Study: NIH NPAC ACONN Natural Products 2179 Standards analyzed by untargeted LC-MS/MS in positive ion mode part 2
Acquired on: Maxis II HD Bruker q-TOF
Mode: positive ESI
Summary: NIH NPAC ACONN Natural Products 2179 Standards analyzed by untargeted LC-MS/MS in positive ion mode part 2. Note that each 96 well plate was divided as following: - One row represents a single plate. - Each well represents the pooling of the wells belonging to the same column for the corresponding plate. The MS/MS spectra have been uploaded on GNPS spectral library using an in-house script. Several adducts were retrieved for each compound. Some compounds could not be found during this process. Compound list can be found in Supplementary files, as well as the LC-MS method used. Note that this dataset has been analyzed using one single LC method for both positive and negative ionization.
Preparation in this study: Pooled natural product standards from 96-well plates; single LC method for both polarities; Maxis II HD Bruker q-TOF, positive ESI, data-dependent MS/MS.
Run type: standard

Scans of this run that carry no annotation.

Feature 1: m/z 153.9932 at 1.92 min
HIGH: 97.0079. MID: 78.9967, 96.9844, 104.9972, 136.0946, 137.1011, 140.9808. LOW: 79.0218, 90.9793, 106.9552, 110.0162, 124.0053, 125.1032, 135.0947, 141.0217, 142.9281, 142.9852, 150.9473.

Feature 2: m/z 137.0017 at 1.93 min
HIGH: 86.9926, 95.0098, 95.9977. MID: 104.0141, 116.0063, 125.0120. LOW: 71.0088, 77.9841, 78.9870, 86.0049, 94.9351, 94.9843, 95.9740, 97.0025, 102.9540, 103.0406, 108.0112, 116.9920.

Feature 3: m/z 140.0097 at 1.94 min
HIGH: 97.0077, 99.0039. MID: 78.9952, 88.9920, 117.0111, 119.0150, 125.9756. LOW: 89.9979, 104.9575, 106.9717, 108.9681, 108.9990, 113.1251, 116.9253, 118.0169, 118.9942, 124.9945, 132.9780.

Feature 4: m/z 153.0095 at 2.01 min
HIGH: 97.0084. MID: 78.9968, 104.9929, 109.0094, 118.0165, 140.9796, 141.0169. LOW: 74.9315, 101.0142, 108.9885, 110.0178, 114.0037, 123.0074, 136.0970, 138.9615, 139.0009, 141.9870, 150.9641.

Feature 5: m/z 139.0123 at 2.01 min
HIGH: 97.0064. MID: 78.9966, 79.0197. LOW: 80.9881, 86.9902, 94.9754, 97.9946, 101.9877, 102.9801, 106.0088, 109.0121, 109.9919, 110.0100, 116.0039, 118.0163, 122.9697, 123.9757, 127.9699.

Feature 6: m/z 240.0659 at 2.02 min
HIGH: 84.9593. MID: 120.9802, 150.9540, 162.9757, 180.9861. LOW: 80.0594, 102.9668, 110.0976, 126.0531, 138.9898, 141.0708, 153.0117, 155.0925, 171.0682, 190.9515, 194.9508, 199.0000, 210.0474.

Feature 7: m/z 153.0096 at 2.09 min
HIGH: 78.9971, 97.0067. MID: 104.9961, 108.9893, 110.0201, 123.0086, 140.9823, 141.0161, 141.9801. LOW: 79.0219, 88.9918, 90.9473, 90.9782, 101.0143, 109.0124, 114.9768, 122.9714, 139.0009.

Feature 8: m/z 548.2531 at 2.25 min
HIGH: 229.1230, 284.1179, 287.1245, 293.1246, 321.0999, 416.1843. MID: 143.0834, 171.1190, 173.1006, 177.0886, 183.1184, 199.1098, 247.1335, 291.0922, 303.0865, 309.1013, 322.1080, 417.1970.

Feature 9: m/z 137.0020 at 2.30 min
HIGH: 86.9921, 95.0088. MID: 77.9880, 86.0042, 95.9994, 104.0146, 116.0061. LOW: 71.9607, 76.9985, 83.0795, 86.9108, 87.9276, 94.9541, 97.0014, 105.0029, 108.0105, 115.0219, 125.0120.

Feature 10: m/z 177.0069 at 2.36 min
HIGH: 95.0089, 104.0143. MID: 86.0028, 86.9981, 96.0062, 105.0125, 116.0053, 117.0031. LOW: 76.9962, 77.9867, 87.9993, 91.0540, 97.0036, 108.9958, 117.9998, 125.0114, 126.0081, 147.0060.

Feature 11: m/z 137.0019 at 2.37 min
HIGH: 86.9924, 95.0088, 95.9984. MID: 77.9886, 86.0034, 104.0130, 116.0047. LOW: 70.9799, 76.9990, 78.0125, 79.0204, 87.9920, 96.9841, 97.0015, 99.0066, 106.0147, 125.0104, 131.9560.

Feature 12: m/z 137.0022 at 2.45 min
HIGH: 86.9929, 95.0092, 95.9979. MID: 86.0028, 104.0137. LOW: 76.9966, 77.9853, 80.0130, 87.9937, 88.0234, 96.9930, 97.0051, 102.9519, 105.0057, 109.9877, 116.0070, 120.0057, 125.0109.

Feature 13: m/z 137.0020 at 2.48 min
HIGH: 86.9917, 95.0078, 95.9990, 104.0144. MID: 77.9877, 86.0032. LOW: 69.9864, 76.9967, 79.0231, 87.9309, 96.9987, 101.0144, 103.1104, 105.0084, 107.9890, 108.0109, 116.0068, 125.0107.

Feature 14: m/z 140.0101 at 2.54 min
HIGH: 97.0065. MID: 78.9959, 80.9849, 99.0028, 117.0163. LOW: 78.0126, 78.9834, 88.9913, 93.9784, 101.9936, 108.9719, 108.9894, 122.9839, 124.0725, 124.9615, 125.0029, 125.9578, 125.9762.

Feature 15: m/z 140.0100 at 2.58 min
HIGH: 78.9934, 97.0089, 99.0046. MID: 124.9623, 126.9815. LOW: 80.9927, 88.9923, 95.0086, 98.9794, 104.9611, 106.0115, 117.0109, 118.0177, 119.0126, 122.9908, 123.9419, 125.9739, 136.9523.

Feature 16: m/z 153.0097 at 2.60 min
HIGH: 97.0083. MID: 78.9965, 101.0144, 104.9937, 139.0015, 140.9798, 141.0167, 141.9874. LOW: 77.0043, 99.0208, 109.0095, 111.0195, 118.0170, 122.9366, 122.9671, 123.0085, 132.0159, 138.9484.

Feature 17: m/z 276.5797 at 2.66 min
HIGH: 130.0655, 157.0751. MID: 134.0376, 134.9770, 146.0592, 155.0325, 159.0068, 181.0758, 196.0010, 197.0460, 205.0150, 220.0263, 226.0739, 227.1109, 238.0389, 249.0553, 256.0858, 263.0901.

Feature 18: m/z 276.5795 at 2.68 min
HIGH: 130.0646, 155.0452, 157.0755. MID: 134.9770, 141.0694, 146.0376, 149.0000, 152.9905, 156.0929, 159.0038, 159.0779, 169.0622, 176.0370, 212.0800, 226.0747, 227.1065, 238.0353, 245.1159.

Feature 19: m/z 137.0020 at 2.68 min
HIGH: 86.0030, 86.9930, 95.0087, 95.9981, 104.0141. MID: 77.9879. LOW: 78.9846, 80.0109, 87.9966, 95.0554, 97.0004, 99.9727, 102.9514, 107.0019, 109.9117, 116.0049, 118.9501, 128.9941.

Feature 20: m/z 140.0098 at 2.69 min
HIGH: 78.9980, 97.0060, 99.0035. MID: 80.9869, 110.0071, 119.0158, 124.9661. LOW: 96.9805, 106.9667, 108.9674, 125.0117, 125.9654, 127.9879, 131.9929.

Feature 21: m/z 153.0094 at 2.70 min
HIGH: 97.0069. MID: 78.9953, 101.0129, 110.0207, 123.0067, 140.9787, 141.0139. LOW: 79.0200, 88.9909, 90.9475, 104.9926, 106.9713, 108.9893, 118.0170, 127.0005, 132.0159, 139.0010, 141.9884.

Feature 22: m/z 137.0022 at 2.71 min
HIGH: 86.9923, 95.0090, 95.9980. MID: 77.9865, 97.0031, 104.0130, 116.0072. LOW: 74.0141, 76.9946, 79.0189, 86.0020, 87.9265, 87.9979, 101.9995, 105.0048, 108.0119, 108.9605, 118.9442.

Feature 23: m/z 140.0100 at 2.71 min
HIGH: 97.0071, 99.0011, 117.0131. MID: 78.9968, 88.0006, 88.9974, 104.0173, 108.9688, 110.0096, 115.0201, 118.9829, 119.0143, 124.9620, 125.9536. LOW: 80.9858.

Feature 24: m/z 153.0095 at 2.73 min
HIGH: 97.0073. MID: 78.9963, 79.0216, 101.0113, 108.9893, 110.0187, 122.9695, 123.0087, 140.9793, 141.0163. LOW: 90.9474, 104.9563, 104.9897, 109.0084, 115.0208, 116.9094, 118.0165, 138.9988.

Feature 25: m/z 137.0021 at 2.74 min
HIGH: 86.9920, 95.0086, 95.9990, 104.0145. MID: 77.9876, 86.0035, 87.9971, 116.0052. LOW: 76.9982, 81.9810, 82.9648, 87.9290, 97.0008, 105.0033, 108.0116, 113.0188, 116.9929, 125.0116.

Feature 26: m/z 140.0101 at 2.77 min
HIGH: 80.9949, 88.9911, 97.0069, 99.0061, 110.0042. MID: 78.9966, 80.0158, 97.9962, 106.9960, 117.0167, 119.0134, 120.0243, 125.0011, 128.9956.

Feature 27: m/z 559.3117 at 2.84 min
HIGH: 541.3047. MID: 114.1014, 428.2546, 497.3145, 542.3073, 559.3163. LOW: 70.0641, 112.0867, 176.0338, 178.0509, 230.0832, 272.1051, 386.2345, 429.2659, 437.2755, 438.2620, 443.2611, 498.3152.

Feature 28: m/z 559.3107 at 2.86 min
HIGH: 541.3022. MID: 114.1026, 386.2350, 428.2563, 497.3148, 542.3104, 559.3157. LOW: 70.0639, 112.0870, 176.0342, 178.0444, 190.1742, 202.0843, 230.0857, 290.1372, 437.2725, 438.2700, 462.2692.

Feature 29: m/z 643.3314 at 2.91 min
HIGH: 643.3370. LOW: 70.0649, 178.0482, 232.0949, 275.1045, 276.0822, 277.0929, 366.2064, 384.2192, 436.2496, 463.2563, 464.2456, 478.2700, 481.2705, 482.2597, 506.2766, 523.2902, 524.2826.

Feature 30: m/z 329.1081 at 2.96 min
HIGH: 107.0840, 119.0844, 121.0704, 143.0161, 143.0414, 165.0072, 177.0569, 188.9321, 190.9182, 207.0583, 212.0083, 225.0751, 229.0768, 242.0916, 259.0845, 277.1097, 285.0311, 295.1179.

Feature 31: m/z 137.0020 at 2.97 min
HIGH: 86.9930, 95.0077, 95.9986, 104.0144. MID: 86.0032, 97.0018, 116.0076, 125.0119. LOW: 77.9893, 78.9933, 87.0545, 95.9781, 102.9515, 107.9902, 108.0085, 118.9950, 120.0021, 120.9691.

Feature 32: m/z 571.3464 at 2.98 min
HIGH: 571.3534. MID: 484.2716. LOW: 230.0824, 247.0873, 275.1014, 276.0883, 309.1104, 368.2237, 369.1941, 386.2391, 440.2798, 465.2818, 466.2623, 470.2526, 483.2867, 485.2735, 525.3162, 541.2999.

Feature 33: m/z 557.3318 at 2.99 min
HIGH: 557.3365. LOW: 173.0958, 219.1442, 230.0823, 290.1039, 291.1107, 332.1295, 368.2180, 386.2326, 420.2511, 421.2563, 438.2593, 462.2759, 480.2766, 481.2861, 498.2837, 522.3033, 523.3036.

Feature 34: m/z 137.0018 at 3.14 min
HIGH: 86.9929, 95.0087, 95.9993, 104.0136. MID: 77.9858, 86.0029, 116.0060, 125.0102. LOW: 73.9796, 76.9969, 85.9675, 87.9977, 95.8982, 100.9808, 100.9928, 102.9564, 105.0108, 107.9910.

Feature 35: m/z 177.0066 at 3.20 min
HIGH: 95.0090. MID: 86.9982, 96.0052, 104.0140, 105.0120, 116.0054. LOW: 76.9960, 77.9900, 86.0031, 87.9953, 91.0548, 97.0052, 108.9949, 117.0034, 118.0003, 125.0105, 126.0082, 147.0061.

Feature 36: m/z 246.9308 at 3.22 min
HIGH: 159.0061, 171.9050, 186.9273. MID: 143.0117, 143.9839, 153.8941, 168.9174, 168.9920, 187.0027, 189.9157, 204.9393. LOW: 90.9005, 99.0026, 108.9093, 125.0027, 125.9728, 126.9223, 173.9014.

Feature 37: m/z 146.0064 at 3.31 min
HIGH: 72.9367, 90.9459, 95.0076, 95.9976, 134.9204. MID: 70.9557, 86.0021, 86.9922, 88.9141, 88.9679, 89.9036, 104.0141, 105.9198, 116.9080, 136.9170. LOW: 87.9960, 102.9536, 107.9914.

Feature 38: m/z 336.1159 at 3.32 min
HIGH: 101.9497, 119.9598, 197.9737, 215.9840. MID: 134.9844, 137.9707, 155.9823, 179.9650, 207.0685, 249.0959, 257.9806, 275.9889, 288.1041, 306.1113. LOW: 134.9560, 221.0626, 258.1085, 297.1042.

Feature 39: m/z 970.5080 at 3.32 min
HIGH: 207.0641, 441.2278, 459.2352, 477.2473. MID: 409.2011, 442.2303, 460.2440, 478.2543. LOW: 189.0933, 195.0591, 208.0681, 247.0947, 285.1109, 345.1327, 367.1955, 381.2070, 496.7220, 499.2274.

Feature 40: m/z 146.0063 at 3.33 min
HIGH: 95.0082. MID: 77.9842, 78.0169, 86.9903, 88.9676, 95.9962, 104.0136, 106.9799, 116.9071, 116.9956, 134.9193. LOW: 70.9571, 86.0054, 87.9041, 87.9973, 126.9671, 127.0030, 131.9731.

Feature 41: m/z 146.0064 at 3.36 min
HIGH: 86.9926, 90.9495, 95.0114, 104.0123, 108.9610. MID: 70.9574, 72.9362, 86.0043, 88.9695, 105.0057, 116.0062, 116.9091, 116.9801, 118.9939, 134.9157, 135.9214, 136.9309. LOW: 109.9879.

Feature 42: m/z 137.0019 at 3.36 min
HIGH: 86.9927, 95.0085, 95.9984. MID: 77.9867, 86.0031, 104.0133, 116.0064. LOW: 73.9801, 76.9980, 77.9605, 87.9962, 97.0004, 99.0070, 102.9499, 105.0058, 107.9894, 108.9683, 125.0103.

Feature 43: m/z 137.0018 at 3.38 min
HIGH: 86.9921, 95.0091, 95.9978, 104.0145. MID: 86.0021, 116.0052. LOW: 71.9893, 74.0139, 76.9981, 77.9722, 77.9867, 78.0206, 80.0146, 87.9961, 97.0040, 105.0055, 109.9943, 125.0108.

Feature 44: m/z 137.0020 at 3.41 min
HIGH: 86.9936, 95.0093, 95.9983. MID: 77.9876, 86.0026, 104.0128. LOW: 70.0017, 72.9652, 76.9983, 78.0163, 87.0576, 87.9248, 94.8874, 97.0021, 103.9326, 105.0179, 116.0045, 126.0116.

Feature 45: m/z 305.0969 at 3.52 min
HIGH: 107.0839, 119.0857, 152.9895. MID: 79.0195, 95.0104, 110.9771, 118.0777, 128.9866, 133.1000, 135.0806, 141.0231, 146.9997, 176.9896, 186.0465, 194.9977, 199.0570, 207.0004, 208.0602.

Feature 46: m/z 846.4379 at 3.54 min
HIGH: 119.0855, 135.0803. MID: 415.2099, 416.2159. LOW: 85.0286, 91.0561, 107.0861, 129.0560, 133.0647, 134.0703, 159.1198, 166.1278, 265.1705, 281.1422, 366.0668, 432.2398, 461.2032, 497.1853.

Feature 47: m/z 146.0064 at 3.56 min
HIGH: 95.0067, 95.9997, 104.0141, 134.9206. MID: 72.9375, 77.9867, 78.9866, 86.0069, 86.9891, 87.9284, 90.9435, 116.9829, 137.9189. LOW: 77.0002, 78.0123, 85.9746, 105.9079, 136.9153.

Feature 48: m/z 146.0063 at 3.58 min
HIGH: 95.0084. MID: 70.9580, 77.9853, 86.0021, 86.9954, 90.9464, 95.9997. LOW: 72.9390, 73.9347, 87.0948, 88.9154, 88.9688, 95.9852, 106.9023, 106.9976, 114.1240, 116.9102, 134.9132.

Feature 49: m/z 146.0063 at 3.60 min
HIGH: 90.9460, 95.0070, 95.9998, 104.0142. MID: 70.9571, 72.9327, 77.9873, 85.9958, 86.0167, 86.9946, 96.9953, 97.0072, 116.9749, 118.9208, 125.0056, 134.9197. LOW: 74.9510, 123.9893.

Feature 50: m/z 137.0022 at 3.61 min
HIGH: 86.9931, 95.0087, 95.9982. MID: 104.0137. LOW: 74.0139, 76.9967, 77.9874, 78.9862, 86.0043, 86.0471, 87.9953, 91.8617, 93.9670, 96.9996, 101.9981, 102.0927, 116.0078, 125.0111.

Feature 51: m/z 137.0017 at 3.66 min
HIGH: 86.9933, 95.0089, 95.9995. MID: 77.9882, 86.0036, 104.0150. LOW: 69.9884, 71.0061, 82.9747, 92.9875, 96.0308, 97.0057, 98.9960, 102.9542, 116.0052, 118.9933, 120.9822, 125.0111.

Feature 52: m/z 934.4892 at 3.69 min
HIGH: 207.0650, 459.2399. MID: 441.2281, 460.2433. LOW: 109.1028, 135.0829, 137.0963, 169.1215, 208.0702, 215.1446, 245.0792, 247.0948, 249.1090, 259.0988, 285.1124, 359.1556, 409.2003, 442.2278.

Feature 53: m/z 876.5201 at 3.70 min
HIGH: 207.0659, 368.2561, 441.2312. MID: 119.0847, 121.1031, 133.1008, 237.1651, 265.1530, 269.1871, 272.1684, 350.2500, 369.2613, 400.2903, 418.2985, 442.2255, 442.2554, 458.2814, 459.2388.

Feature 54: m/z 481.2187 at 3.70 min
HIGH: 481.2240. MID: 206.1559. LOW: 129.0370, 133.1003, 137.0898, 150.0883, 160.1128, 161.1416, 166.0829, 170.0753, 171.1087, 178.1451, 189.0749, 207.1568, 218.1540, 221.1545, 327.1708, 361.9987.

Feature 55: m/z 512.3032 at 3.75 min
HIGH: 434.2877. MID: 81.0700, 173.0912, 218.1539, 324.2308, 400.2759, 402.2625, 416.2842, 435.2955. LOW: 159.1154, 175.1010, 183.1175, 187.1113, 192.1371, 230.1516, 258.1828, 368.2568, 417.2908.

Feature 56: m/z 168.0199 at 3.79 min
HIGH: 100.0001, 101.9989, 108.0156. MID: 91.9825, 101.0049, 109.0066, 110.0056, 138.0210, 138.9907. LOW: 87.9900, 93.0006, 100.9909, 102.9991, 108.9613, 110.9981, 120.9798, 134.9548, 138.0037.

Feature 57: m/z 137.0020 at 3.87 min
HIGH: 86.9922, 95.0097, 95.9978. MID: 77.0012, 86.0023, 116.0048. LOW: 74.0114, 77.9898, 78.9787, 87.9897, 93.9784, 94.0776, 97.0011, 98.9998, 101.0136, 102.9531, 104.0128, 125.0084.

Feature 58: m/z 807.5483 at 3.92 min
HIGH: 771.5403, 789.5426, 790.5471. MID: 96.0451, 107.0850, 138.0906, 166.0898, 364.2273, 378.2489, 424.2535, 610.4258, 628.4386, 629.4469, 654.4320, 753.5207, 754.5113, 772.5394, 807.5552.

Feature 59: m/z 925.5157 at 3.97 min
HIGH: 436.2498, 454.2592. MID: 107.0856, 135.1179, 149.1321, 269.1526, 437.2538, 907.5102. LOW: 93.0695, 166.0845, 199.0767, 201.0917, 213.0915, 270.1568, 297.1470, 418.2376, 455.2621, 908.5112.

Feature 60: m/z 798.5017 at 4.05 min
HIGH: 780.4976. MID: 762.4843, 781.5006, 798.5092. LOW: 93.0699, 107.0856, 135.1169, 138.0923, 166.0880, 558.3339, 566.3644, 572.3571, 744.4758, 745.4750, 746.4755, 763.4832, 780.4055, 782.5059.

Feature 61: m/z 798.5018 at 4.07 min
HIGH: 780.4987. MID: 762.4905, 781.5019, 798.5101. LOW: 93.0689, 107.0871, 135.1175, 138.0894, 149.1335, 161.1329, 310.2183, 440.2805, 447.2675, 558.3365, 744.4837, 745.4747, 763.4827, 782.4993.

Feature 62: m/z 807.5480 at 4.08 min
HIGH: 138.0914, 771.5354, 772.5348, 789.5398. MID: 96.0446, 107.0849, 118.1221, 135.1172, 147.1135, 149.1339, 166.0874, 610.4287, 628.4467, 654.4219, 672.4185, 753.5154, 754.5288, 790.5457.

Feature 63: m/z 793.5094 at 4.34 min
HIGH: 408.2533, 424.2466, 424.2839, 482.2918. MID: 384.2526, 392.2517, 393.2626, 425.2474. LOW: 106.0741, 117.0747, 243.2143, 352.2848, 362.2461, 380.2582, 402.2538, 412.8927, 482.2328, 483.2863.

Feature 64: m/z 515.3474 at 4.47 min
HIGH: 330.2436. MID: 119.0852, 186.1124, 199.1473, 218.1541, 312.2327, 515.3488. LOW: 88.0385, 93.0707, 121.0627, 159.1165, 162.0915, 173.1311, 217.1584, 219.1611, 220.1693, 232.1676, 331.2455.

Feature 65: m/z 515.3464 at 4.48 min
HIGH: 330.2434. MID: 88.0379, 119.0856, 186.1127, 199.1471, 218.1535, 312.2348, 331.2442, 515.3478. LOW: 93.0683, 131.0877, 162.0901, 173.1285, 219.1544, 232.1695, 274.2236, 313.2330, 497.3411.

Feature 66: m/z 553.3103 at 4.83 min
HIGH: 251.0470, 307.1109, 363.1732. MID: 419.2365, 475.2981. LOW: 79.0200, 89.0611, 225.0415, 252.0524, 269.0609, 285.0148, 308.1100, 355.0726, 364.1746, 384.2067, 420.2395, 475.2414, 476.3028.

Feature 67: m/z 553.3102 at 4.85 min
HIGH: 251.0470, 307.1080, 363.1730, 419.2355. MID: 364.1768, 475.2979. LOW: 79.0191, 147.1137, 175.0174, 223.0651, 225.0377, 231.7353, 252.0511, 285.0135, 308.1118, 371.1009, 420.2390, 476.2991.

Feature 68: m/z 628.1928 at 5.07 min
HIGH: 223.0641, 225.0422, 299.0618, 355.0704. MID: 91.0568, 167.0563, 226.0444, 285.0089, 300.0599, 356.0729, 359.0275, 371.1028, 429.0911. LOW: 73.0462, 227.0395, 281.0520, 283.0280, 303.0232.

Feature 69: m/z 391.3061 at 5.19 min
HIGH: 391.3069. MID: 149.0250. LOW: 75.0246, 77.0040, 79.0193, 93.0356, 95.0153, 97.0289, 97.0489, 105.0391, 117.0710, 135.0800, 150.0229, 157.9333, 161.1002, 182.0025, 192.9001, 303.1870.

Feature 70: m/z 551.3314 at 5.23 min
HIGH: 249.0675, 361.1920, 417.2565, 473.3207. MID: 305.1292. LOW: 147.1128, 173.0389, 250.0696, 251.0751, 282.2777, 306.1314, 362.1975, 363.1864, 411.0514, 418.2581, 419.2480, 473.2625, 474.3249.

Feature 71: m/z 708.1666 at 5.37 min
HIGH: 708.1704. LOW: 92.0574, 225.0453, 225.0643, 226.0519, 228.0372, 286.0148, 288.0007, 289.1497, 300.0512, 301.0545, 303.0479, 357.0754, 358.0702, 359.0701, 363.0323, 379.2536, 561.0576.

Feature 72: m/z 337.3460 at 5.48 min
HIGH: 337.3451. MID: 81.0676, 109.1000. LOW: 95.0827, 105.9610, 139.1496, 149.0590, 153.9550, 153.9805, 154.9684, 164.9597, 172.9868, 185.8985, 218.8534, 235.1006, 236.2248, 308.8683, 319.3375.

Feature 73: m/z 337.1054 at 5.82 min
HIGH: 337.1089. MID: 158.9393. LOW: 105.9578, 122.9451, 153.9366, 153.9552, 154.9425, 157.0140, 170.9849, 171.9724, 198.9620, 220.1374, 238.0980, 270.9651, 277.0974, 279.1883, 303.2959, 319.2246.

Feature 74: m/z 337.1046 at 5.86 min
HIGH: 337.1046. MID: 128.9562, 152.9581, 170.9610, 228.9621. LOW: 130.9239, 136.9623, 153.0192, 154.9439, 155.9880, 191.0012, 205.1856, 223.0976, 225.0433, 232.9958, 257.8508, 276.9647, 319.1591.
